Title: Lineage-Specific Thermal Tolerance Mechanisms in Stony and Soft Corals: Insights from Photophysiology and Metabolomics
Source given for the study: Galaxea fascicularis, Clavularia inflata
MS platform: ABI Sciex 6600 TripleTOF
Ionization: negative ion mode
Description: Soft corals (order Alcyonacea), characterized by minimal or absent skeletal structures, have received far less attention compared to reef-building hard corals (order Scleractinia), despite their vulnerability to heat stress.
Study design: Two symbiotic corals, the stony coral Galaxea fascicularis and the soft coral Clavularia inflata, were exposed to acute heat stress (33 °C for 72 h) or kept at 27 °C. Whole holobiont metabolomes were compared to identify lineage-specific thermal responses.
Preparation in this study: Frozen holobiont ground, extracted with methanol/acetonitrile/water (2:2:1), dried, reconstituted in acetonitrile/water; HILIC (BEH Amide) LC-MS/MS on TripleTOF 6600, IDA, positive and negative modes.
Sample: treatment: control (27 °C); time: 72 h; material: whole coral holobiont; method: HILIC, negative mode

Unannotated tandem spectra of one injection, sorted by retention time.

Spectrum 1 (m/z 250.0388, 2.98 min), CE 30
57.975 [100%]
96.985 [22%]
98.007 [4%]
124.010 [10%]
125.015 [16%]
130.088 [4%]
137.004 [22%]
145.051 [5%]
152.029 [18%]
164.018 [9%]
179.036 [41%]

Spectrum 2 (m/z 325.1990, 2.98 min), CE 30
129.054 [100%]

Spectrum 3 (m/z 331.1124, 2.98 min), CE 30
124.040 [10%]
149.034 [15%]
154.052 [7%]
156.062 [5%]
177.060 [5%]
198.034 [6%]
240.914 [14%]
258.922 [100%]

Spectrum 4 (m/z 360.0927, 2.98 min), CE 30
42.000 [9%]
201.082 [76%]
220.071 [100%]
246.087 [63%]

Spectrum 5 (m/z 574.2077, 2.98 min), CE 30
154.898 [4%]
213.933 [4%]
302.217 [4%]
303.221 [5%]
513.169 [3%]
522.346 [13%]
530.300 [5%]
538.239 [100%]
574.210 [15%]

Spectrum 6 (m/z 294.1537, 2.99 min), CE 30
42.001 [24%]
108.045 [19%]
120.048 [27%]
138.059 [47%]
140.037 [22%]
157.099 [92%]
196.151 [77%]
240.140 [100%]

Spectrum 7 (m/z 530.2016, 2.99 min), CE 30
197.957 [5%]
224.070 [4%]
255.232 [60%]
480.308 [74%]
494.228 [100%]

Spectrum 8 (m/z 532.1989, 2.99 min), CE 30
197.955 [6%]
199.953 [4%]
255.231 [34%]
255.986 [4%]
257.235 [3%]
480.304 [52%]
480.364 [4%]
482.321 [9%]
494.226 [57%]
496.220 [100%]

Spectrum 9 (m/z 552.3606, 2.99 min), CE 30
277.214 [99%]
281.249 [18%]
283.264 [34%]
327.229 [7%]
354.985 [7%]
355.983 [9%]
356.984 [7%]
413.307 [8%]
457.314 [6%]
496.231 [15%]
500.286 [21%]
502.285 [57%]
502.360 [100%]
514.201 [6%]

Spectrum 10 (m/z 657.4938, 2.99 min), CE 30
140.011 [1%]
657.497 [100%]

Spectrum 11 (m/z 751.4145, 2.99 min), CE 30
657.497 [66%]
715.443 [100%]
751.418 [40%]

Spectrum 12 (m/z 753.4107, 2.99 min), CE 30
715.428 [59%]
717.443 [100%]
753.413 [76%]

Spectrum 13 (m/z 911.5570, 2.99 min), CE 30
881.495 [1%]
881.557 [1%]
911.565 [100%]

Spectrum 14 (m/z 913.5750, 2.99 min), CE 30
913.582 [100%]

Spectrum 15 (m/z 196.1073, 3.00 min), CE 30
58.029 [30%]
59.012 [15%]
69.030 [33%]
69.035 [11%]
71.017 [33%]
160.846 [100%]

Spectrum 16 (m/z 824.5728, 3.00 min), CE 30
405.280 [5%]
423.283 [2%]
464.308 [8%]
735.192 [4%]
737.525 [9%]
737.552 [19%]
737.591 [4%]
737.646 [4%]
824.575 [100%]

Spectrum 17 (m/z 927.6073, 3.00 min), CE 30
462.298 [98%]
464.315 [100%]
927.604 [34%]

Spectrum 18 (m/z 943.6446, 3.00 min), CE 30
436.287 [4%]
462.295 [5%]
462.316 [3%]
464.314 [100%]
802.072 [6%]
836.036 [4%]
836.692 [4%]
943.658 [12%]

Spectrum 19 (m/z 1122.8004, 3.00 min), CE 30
657.497 [100%]

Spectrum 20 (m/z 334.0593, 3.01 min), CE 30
57.978 [33%]
94.028 [11%]
152.031 [22%]
166.009 [20%]
177.024 [52%]
179.034 [16%]
180.022 [18%]
191.029 [16%]
203.038 [61%]
227.042 [100%]
236.050 [48%]
245.049 [67%]
259.922 [38%]
263.056 [38%]

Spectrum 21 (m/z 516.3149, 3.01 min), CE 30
464.314 [20%]
466.329 [100%]

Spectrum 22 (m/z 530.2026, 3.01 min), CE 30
197.957 [5%]
255.232 [66%]
480.308 [53%]
494.227 [100%]

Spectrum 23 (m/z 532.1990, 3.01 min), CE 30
197.957 [4%]
199.954 [6%]
255.232 [41%]
480.310 [34%]
482.308 [5%]
494.228 [71%]
496.224 [100%]

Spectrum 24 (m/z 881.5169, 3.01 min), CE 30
571.274 [1%]
878.709 [1%]
881.519 [100%]

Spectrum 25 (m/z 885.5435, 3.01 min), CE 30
881.515 [2%]
882.718 [1%]
885.547 [100%]

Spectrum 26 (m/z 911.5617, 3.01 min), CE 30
436.268 [1%]
464.312 [1%]
911.564 [100%]

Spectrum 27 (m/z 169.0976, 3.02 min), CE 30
71.017 [57%]
72.990 [38%]
79.955 [100%]

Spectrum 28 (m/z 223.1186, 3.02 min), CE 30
41.999 [69%]
123.091 [53%]
149.036 [100%]

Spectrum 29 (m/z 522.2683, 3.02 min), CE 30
196.039 [3%]
403.261 [4%]
462.300 [6%]
464.315 [100%]

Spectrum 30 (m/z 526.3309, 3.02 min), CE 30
218.103 [13%]
236.115 [4%]
255.230 [82%]
256.234 [3%]
257.231 [4%]
429.296 [3%]
474.335 [100%]
476.348 [8%]
